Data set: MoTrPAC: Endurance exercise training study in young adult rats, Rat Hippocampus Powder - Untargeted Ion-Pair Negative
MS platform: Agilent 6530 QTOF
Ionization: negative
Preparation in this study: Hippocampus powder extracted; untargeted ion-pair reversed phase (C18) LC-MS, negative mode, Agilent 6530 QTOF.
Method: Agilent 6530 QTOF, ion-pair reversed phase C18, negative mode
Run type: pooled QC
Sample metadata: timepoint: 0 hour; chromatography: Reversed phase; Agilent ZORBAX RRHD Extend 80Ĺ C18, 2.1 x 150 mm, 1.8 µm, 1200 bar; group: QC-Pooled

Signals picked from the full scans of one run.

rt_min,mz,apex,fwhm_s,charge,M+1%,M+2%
6.74,268.982,1.3e3,13,-,-,-
6.74,1142.943,1.3e3,11,-,-,-
6.74,872.952,1.3e3,10,-,-,-
6.74,1075.037,1.3e3,6,-,-,-
6.74,1069.019,1.3e3,5,-,-,-
6.74,1188.973,1.3e3,6,-,-,-
6.74,962.961,1.2e3,6,-,-,-
6.76,828.989,6.0e3,7,-,-,-
6.76,925.007,3.6e3,8,1,32,-
6.76,746.979,2.8e3,9,1,31,-
6.76,1112.988,2.7e3,8,1,34,-
6.76,440.993,2.4e3,7,-,-,-
6.76,940.975,2.4e3,9,-,-,-
6.76,672.943,2.0e3,9,-,-,-
6.76,1136.928,1.9e3,8,-,-,-
6.76,398.940,1.9e3,7,-,-,-
6.76,478.945,1.4e3,9,-,-,-
6.76,471.000,1.4e3,12,-,-,-
6.76,1134.970,1.4e3,9,1,55,-
6.76,964.919,1.4e3,8,-,-,-
6.76,948.949,1.3e3,10,-,-,-
6.76,1001.003,1.3e3,5,-,-,-
6.77,848.112,2.3e3,8,1,45,-
6.77,666.057,2.1e3,7,-,-,-
6.77,350.979,2.0e3,13,-,-,-
6.77,1044.966,1.8e3,10,-,-,-
6.77,866.937,1.7e3,9,-,-,-
6.77,1119.000,1.6e3,9,-,-,-
6.77,946.989,1.5e3,12,-,-,-
6.77,672.186,1.3e3,6,1,65,-
6.77,363.033,1.2e3,13,-,-,-
6.79,654.117,5.2e3,8,1,30,18
6.79,297.034,1.6e3,7,-,-,-
6.81,676.097,2.5e3,8,-,-,-
6.81,485.014,2.3e3,9,-,-,-
6.81,411.079,2.2e3,5,-,-,-
6.81,330.975,2.0e3,6,-,-,-
6.81,506.997,1.3e3,10,-,-,-
6.82,389.097,4.3e3,6,-,-,-
6.82,423.065,2.0e3,6,-,-,-
6.82,217.083,2.0e3,5,-,-,-
6.82,393.074,1.9e3,8,-,-,-
6.82,59.015,1.9e3,9,-,-,-
6.82,504.084,1.9e3,7,-,-,-
6.82,474.060,1.8e3,5,-,-,-
6.82,103.040,1.7e3,5,-,-,-
6.82,513.019,1.5e3,9,-,-,-
6.82,445.049,1.4e3,7,-,-,-
6.82,379.040,1.3e3,4,-,-,-
6.82,439.028,1.2e3,7,-,-,-
6.84,130.944,2.0e3,6,-,-,-
6.84,318.076,1.6e3,6,-,-,-
6.84,518.080,1.5e3,11,-,-,-
6.86,672.085,3.5e3,6,-,-,-
6.86,80.917,2.6e3,5,-,-,-
6.86,78.919,2.5e3,6,-,-,-
6.86,522.054,2.4e3,4,-,-,-
6.86,598.047,2.0e3,5,-,-,-
6.86,516.038,1.9e3,11,-,-,-
6.86,866.078,1.6e3,6,-,-,-
6.86,792.045,1.6e3,6,-,-,-
6.86,999.919,1.5e3,9,-,-,-
6.86,271.934,1.2e3,14,-,-,-
6.87,404.050,1.6e3,5,-,-,-
6.87,1001.920,1.5e3,8,-,-,-
6.87,807.154,1.5e3,5,-,-,-
6.89,328.059,5.0e3,6,-,-,-
6.89,473.101,5.0e3,5,-,-,-
6.89,635.141,4.4e3,5,1,37,-
6.89,695.091,3.6e3,6,1,37,16
6.89,426.034,3.0e3,7,-,-,-
6.89,462.033,2.2e3,5,-,-,-
6.89,613.159,2.2e3,4,-,-,-
6.89,1087.019,1.6e3,8,-,-,-
6.89,178.845,1.3e3,8,-,-,-
6.91,366.027,3.4e3,11,-,-,-
6.91,607.131,1.5e3,9,-,-,-
6.92,418.070,2.2e3,6,-,-,-
6.92,574.027,2.2e3,5,-,-,-
6.92,388.009,2.0e3,12,-,-,-
6.92,568.008,1.5e3,6,-,-,-
6.92,673.108,1.3e3,4,-,-,-
6.94,324.087,4.0e3,14,-,-,-
6.94,733.060,2.1e3,7,-,-,-
6.94,416.974,1.9e3,9,-,-,-
6.94,422.096,1.7e3,7,-,-,-
6.94,526.861,1.6e3,10,-,-,-
6.94,550.949,1.4e3,11,-,-,-
6.94,755.042,1.3e3,9,-,-,-
6.96,448.113,2.8e3,7,-,-,-
6.97,110.986,5.9e3,13,-,-,-
6.97,730.877,4.2e3,8,-,-,-
6.97,304.981,2.3e3,11,-,-,-
6.97,604.871,1.4e3,9,-,-,-
6.97,582.885,1.4e3,10,-,-,-
6.97,390.890,1.3e3,8,-,-,-
6.99,490.927,5.3e3,11,1,8,-
6.99,288.120,5.0e3,9,-,-,-
6.99,1031.988,4.9e3,12,1,28,-
6.99,468.944,2.6e3,7,-,-,-
6.99,752.859,2.1e3,9,-,-,-
6.99,716.861,2.0e3,11,-,-,-
6.99,658.840,1.7e3,10,-,-,-
6.99,310.101,1.5e3,6,-,-,-
6.99,984.811,1.4e3,9,-,-,-
6.99,998.825,1.2e3,8,-,-,-
7.01,378.935,4.7e3,11,-,-,-
7.01,618.884,3.9e3,9,-,-,-
7.01,372.919,3.5e3,8,-,-,-
7.01,624.901,3.0e3,11,-,-,-
7.01,446.097,3.0e3,10,1,26,-
7.01,78.960,3.0e3,15,-,-,-
7.01,864.850,2.3e3,9,-,-,-
7.01,602.919,2.1e3,7,-,-,-
7.01,178.884,2.1e3,20,-,-,-
7.01,502.884,2.0e3,7,-,-,-
7.01,364.917,1.7e3,12,-,-,-
7.01,470.895,1.6e3,12,-,-,-
7.01,850.834,1.6e3,8,-,-,-
7.01,708.888,1.5e3,7,-,-,-
7.01,736.894,1.3e3,8,-,-,-
7.02,222.978,2.9e3,12,-,-,-
7.02,524.866,2.8e3,10,-,-,-
7.02,506.894,2.7e3,14,-,-,-
7.02,476.912,2.6e3,12,-,-,-
7.02,640.869,2.2e3,13,-,-,-
7.02,212.934,1.7e3,8,-,-,-
7.02,886.833,1.5e3,9,-,-,-
7.02,722.877,1.4e3,9,-,-,-
7.02,738.845,1.3e3,11,-,-,-
7.02,492.878,1.3e3,9,-,-,-
7.04,610.888,2.0e3,11,-,-,-
7.04,636.857,1.5e3,9,-,-,-
7.06,229.083,4.8e3,6,-,-,-
7.06,342.936,1.3e3,13,-,-,-
7.07,210.911,3.2e3,18,-,-,-
7.07,498.892,1.4e3,10,-,-,-
7.07,646.883,1.3e3,14,-,-,-
7.09,512.910,2.7e3,11,-,-,-
7.12,672.260,4.1e3,5,1,29,-
7.12,243.028,2.1e3,7,-,-,-
7.12,372.956,1.5e3,9,-,-,-
7.12,983.990,1.3e3,10,-,-,-
7.14,928.116,2.1e3,6,-,-,-
7.14,908.070,1.8e3,8,-,-,-
7.14,686.157,1.8e3,16,-,-,-
7.14,916.031,1.6e3,11,-,-,-
7.14,1028.030,1.5e3,4,-,-,-
7.14,319.043,1.3e3,8,-,-,-
7.16,894.050,2.6e3,8,1,30,-
7.16,818.058,2.5e3,9,1,29,-
7.16,930.050,2.2e3,6,-,-,-
7.16,783.062,1.9e3,10,1,67,-
7.16,652.046,1.7e3,8,-,-,-
7.16,802.024,1.7e3,10,-,-,-
7.16,812.042,1.6e3,8,-,-,-
7.17,874.110,1.5e3,9,1,40,-
7.19,932.633,5.5e3,6,2,75,-
7.19,698.077,5.3e3,8,1,32,44
7.19,982.152,2.9e3,9,1,37,-
7.19,820.089,2.3e3,8,-,-,-
7.19,963.154,2.0e3,9,-,-,-
7.19,578.025,2.0e3,9,-,-,-
7.19,96.970,1.6e3,27,-,-,-
7.19,856.097,1.5e3,10,-,-,-
7.21,782.059,6.1e3,10,-,-,-
7.21,1012.630,4.0e3,6,2,64,-
7.21,638.025,3.7e3,9,1,29,-
7.21,831.117,1.9e3,6,-,-,-
7.21,1023.624,1.9e3,6,-,-,-
7.21,408.012,1.6e3,8,-,-,-
7.22,720.053,5.0e3,10,1,26,31
7.22,601.078,4.3e3,6,2,58,-
7.22,576.030,4.2e3,9,-,-,-
7.22,1015.637,3.1e3,8,2,90,-
7.22,859.137,2.6e3,6,1,40,70
7.22,809.153,2.2e3,8,1,32,-
7.22,1064.627,2.1e3,8,2,88,-
7.22,726.040,1.7e3,9,-,-,-
7.22,1131.610,1.3e3,7,-,-,-
7.24,644.039,6.1e3,9,1,25,-
7.24,612.069,3.4e3,8,2,45,-
7.24,952.140,2.9e3,6,1,35,-
7.24,954.612,2.1e3,7,-,-,-
7.24,674.337,1.8e3,8,1,67,-
7.24,880.032,1.6e3,10,-,-,-
7.24,718.019,1.5e3,10,-,-,-
7.24,655.994,1.4e3,11,-,-,-
7.24,730.089,1.3e3,9,-,-,-
7.24,787.115,1.3e3,8,-,-,-
7.24,766.086,1.2e3,9,-,-,-
7.26,319.045,1.6e3,5,-,-,-
7.26,826.106,1.3e3,10,-,-,-
7.27,747.081,5.1e3,8,1,33,-
7.29,1105.108,2.1e3,6,1,32,-
7.29,508.109,2.0e3,6,-,-,-
7.29,603.049,1.9e3,10,-,-,-
7.29,1029.120,1.8e3,7,1,43,-
7.29,1023.103,1.6e3,8,-,-,-
7.31,944.113,4.5e3,7,1,50,-
7.31,983.996,2.0e3,12,-,-,-
7.31,1064.074,1.2e3,8,-,-,-
7.32,480.036,1.3e3,7,-,-,-
7.34,927.106,1.7e3,8,-,-,-
7.34,968.148,1.6e3,6,-,-,-
7.36,519.053,4.8e3,10,1,21,-
7.36,604.056,4.4e3,9,-,-,-
7.36,667.078,3.9e3,7,-,-,-
7.36,905.125,2.1e3,7,-,-,-
7.36,358.946,2.1e3,13,-,-,-
7.36,949.092,1.4e3,6,-,-,-
7.37,407.023,2.3e3,10,-,-,-
7.37,420.019,1.7e3,11,-,-,-
7.37,299.006,1.5e3,28,-,-,-
7.37,886.071,1.4e3,7,-,-,-
7.37,421.970,1.4e3,13,-,-,-
7.37,502.015,1.3e3,13,-,-,-
7.39,61.989,4.4e3,11,-,-,-
7.39,404.048,2.7e3,9,-,-,-
7.39,426.030,1.7e3,11,-,-,-
7.39,272.977,1.6e3,8,-,-,-
7.39,200.955,1.3e3,9,-,-,-
7.41,259.022,4.8e3,13,1,11,-
7.41,527.010,2.0e3,9,-,-,-
7.41,508.031,2.0e3,7,-,-,-
7.41,480.986,1.7e3,8,-,-,-
7.42,116.929,5.5e3,20,-,-,-
7.42,541.084,5.2e3,5,-,-,-
7.42,381.009,2.6e3,9,-,-,-
7.42,59.015,2.5e3,25,-,-,-
7.42,422.999,1.7e3,8,-,-,-
7.42,445.011,1.3e3,10,-,-,-
7.44,700.118,2.6e3,6,1,35,-
7.44,217.003,2.1e3,26,-,-,-
7.44,362.102,1.6e3,8,-,-,-
7.44,520.996,1.4e3,9,-,-,-
7.45,511.021,2.8e3,23,-,-,-
7.45,587.002,1.5e3,11,-,-,-
7.47,552.063,2.4e3,7,1,30,-
7.47,414.997,1.8e3,6,-,-,-
7.47,234.976,1.5e3,11,-,-,-
7.47,385.016,1.5e3,4,-,-,-
7.49,355.005,2.6e3,7,-,-,-
7.49,103.004,2.6e3,7,-,-,-
7.49,623.089,1.6e3,6,-,-,-
7.49,187.981,1.4e3,9,-,-,-
7.50,1024.006,1.9e3,5,1,48,-
7.50,437.007,1.6e3,6,-,-,-
7.50,465.006,1.4e3,5,-,-,-
7.50,985.011,1.3e3,10,-,-,-
7.52,342.074,2.9e3,8,-,-,-
7.52,606.999,2.5e3,7,-,-,-
7.52,474.977,1.3e3,5,-,-,-
7.54,281.082,4.6e3,10,-,-,-
7.54,580.127,4.3e3,7,1,24,-
7.54,350.109,3.8e3,8,-,-,-
7.54,733.011,2.1e3,7,-,-,-
7.54,502.993,2.0e3,10,-,-,-
7.54,711.030,1.5e3,9,1,45,-
7.54,1008.008,1.3e3,6,-,-,-
7.54,533.082,1.3e3,7,-,-,-
7.55,572.094,3.3e3,7,1,41,-
7.55,438.049,1.3e3,7,-,-,-
7.57,489.040,4.0e3,25,1,43,-
7.57,124.008,1.7e3,7,-,-,-
7.57,408.984,1.7e3,16,-,-,-
7.57,594.078,1.4e3,6,-,-,-
7.57,332.997,1.3e3,9,-,-,-
7.57,763.021,1.2e3,15,-,-,-
7.59,460.031,2.7e3,10,-,-,-
7.59,529.129,1.8e3,5,-,-,-
7.59,468.061,1.7e3,10,-,-,-
7.59,482.014,1.7e3,9,-,-,-
7.59,490.989,1.6e3,11,-,-,-
7.60,173.010,2.7e3,5,-,-,-
7.60,497.004,2.4e3,14,-,-,-
7.60,230.012,1.9e3,6,-,-,-
7.60,132.924,1.9e3,22,-,-,-
7.60,579.002,1.6e3,15,-,-,-
7.60,393.018,1.3e3,18,-,-,-
7.60,473.034,1.3e3,8,-,-,-
7.62,398.982,1.3e3,24,-,-,-
7.62,415.002,1.3e3,8,-,-,-
7.64,214.182,2.6e3,15,-,-,-
7.64,572.990,1.8e3,16,-,-,-
7.64,119.947,1.7e3,12,-,-,-
7.64,141.017,1.4e3,12,-,-,-
7.65,1051.947,2.3e3,26,1,48,-
7.67,130.945,5.2e3,28,-,-,-
7.67,463.012,2.4e3,16,-,-,-
7.67,577.015,2.2e3,8,-,-,-
7.67,462.156,1.7e3,9,-,-,-
7.67,498.983,1.2e3,26,-,-,-
7.69,555.036,2.1e3,9,-,-,-
7.69,505.001,2.1e3,20,-,-,-
7.69,305.028,1.4e3,9,-,-,-
7.69,372.171,1.3e3,11,-,-,-
7.70,629.054,3.8e3,8,1,22,33
7.70,407.019,2.3e3,9,-,-,-
7.70,511.228,2.2e3,10,1,37,-
7.70,571.028,1.7e3,9,-,-,-
7.70,587.005,1.7e3,17,-,-,-
7.72,303.033,5.7e3,9,-,-,-
7.72,651.036,4.3e3,7,-,-,-
7.72,438.994,3.4e3,9,-,-,-
7.72,673.018,2.5e3,8,1,44,-
7.72,483.004,1.9e3,8,-,-,-
7.72,955.032,1.8e3,6,-,-,-
7.72,522.231,1.8e3,7,-,-,-
7.72,933.048,1.7e3,6,-,-,-
7.72,704.994,1.7e3,12,-,-,-
7.72,566.078,1.6e3,9,-,-,-
7.72,496.194,1.5e3,10,-,-,-
7.72,494.200,1.5e3,10,-,-,-
7.72,565.006,1.4e3,10,-,-,-
7.72,667.004,1.2e3,9,-,-,-
7.74,607.027,5.0e3,8,1,29,-
7.74,563.062,3.5e3,10,-,-,-
7.74,889.042,2.6e3,7,1,33,-
7.74,418.093,2.5e3,9,-,-,-
7.74,358.949,1.9e3,12,-,-,-
7.74,678.124,1.5e3,7,-,-,-
7.75,422.996,2.3e3,9,-,-,-
7.75,527.015,2.0e3,12,-,-,-
7.75,341.023,1.9e3,10,-,-,-
7.75,823.049,1.6e3,6,-,-,-
7.75,911.064,1.5e3,7,-,-,-
7.75,685.005,1.3e3,9,-,-,-
7.77,541.034,4.2e3,7,-,-,-
7.77,363.008,3.9e3,10,-,-,-
7.77,445.010,3.5e3,12,-,-,-
7.77,423.027,2.5e3,9,-,-,-
7.77,867.057,2.3e3,8,1,39,-
7.77,603.001,1.9e3,14,-,-,-
7.77,845.073,1.7e3,5,-,-,-
7.77,356.992,1.5e3,11,-,-,-
7.77,234.044,1.4e3,4,-,-,-
7.77,638.127,1.3e3,5,-,-,-
7.79,520.997,2.4e3,13,-,-,-
7.79,563.012,1.8e3,11,-,-,-
7.79,609.020,1.7e3,8,-,-,-
7.79,344.001,1.6e3,8,-,-,-
7.79,356.996,1.2e3,8,-,-,-
7.84,627.066,2.4e3,5,-,-,-
7.84,865.071,2.4e3,5,-,-,-
7.85,547.026,1.7e3,6,-,-,-
7.85,627.020,1.5e3,8,-,-,-
7.85,82.955,1.5e3,6,-,-,-
7.87,951.059,4.7e3,6,-,-,-
7.87,429.989,3.3e3,7,-,-,-
7.87,481.016,1.7e3,7,-,-,-
7.87,621.010,1.6e3,6,-,-,-
7.87,465.026,1.4e3,5,-,-,-
7.87,528.016,1.3e3,5,-,-,-
7.87,1036.037,1.3e3,7,-,-,-
7.87,945.041,1.3e3,5,-,-,-
7.87,713.012,1.2e3,5,-,-,-
7.89,420.999,5.8e3,7,1,24,-
7.89,691.028,4.8e3,6,-,-,-
7.89,767.022,3.3e3,5,-,-,-
7.89,553.046,2.8e3,7,1,44,-
7.89,503.000,2.8e3,6,-,-,-
7.89,471.039,2.5e3,7,-,-,-
7.89,1031.031,2.5e3,5,-,-,-
7.89,1113.039,2.1e3,7,-,-,-
7.89,1037.040,2.1e3,6,-,-,-
7.89,525.042,1.8e3,5,-,-,-
7.89,103.041,1.6e3,8,-,-,-
7.89,493.026,1.4e3,7,-,-,-
7.89,492.063,1.3e3,6,-,-,-
7.89,745.029,1.3e3,5,-,-,-
7.89,428.017,1.2e3,5,-,-,-
7.90,405.031,4.4e3,6,-,-,-
7.90,762.117,4.2e3,5,1,34,-
7.90,1100.040,3.1e3,5,-,-,-
7.90,1009.049,2.8e3,7,-,-,-
7.90,509.017,2.6e3,7,-,-,-
7.90,1086.153,2.4e3,5,1,39,-
7.90,685.018,2.2e3,5,-,-,-
7.90,748.007,2.0e3,5,-,-,-
7.90,1108.135,1.8e3,5,-,-,-
7.90,1094.023,1.6e3,8,-,-,-
7.90,1091.057,1.5e3,5,-,-,-
7.90,690.016,1.3e3,6,-,-,-
7.90,1116.009,1.3e3,9,-,-,-
7.90,505.977,1.3e3,6,-,-,-
7.92,789.006,2.9e3,6,1,33,-
7.92,423.966,2.8e3,7,-,-,-
7.92,492.984,2.6e3,6,-,-,-
7.92,983.994,2.5e3,14,1,40,-
7.92,769.992,1.7e3,6,1,38,-
7.92,1129.011,1.3e3,12,-,-,-
7.92,511.991,1.3e3,5,-,-,-
7.97,1056.040,6.1e3,6,-,-,-
7.97,693.008,6.0e3,3,-,-,-
7.97,422.925,4.0e3,4,-,-,-
7.97,1019.049,2.1e3,4,-,-,-
7.97,1032.035,2.1e3,4,-,-,-
7.97,1010.050,1.7e3,10,-,-,-
7.97,422.969,1.2e3,4,-,-,-
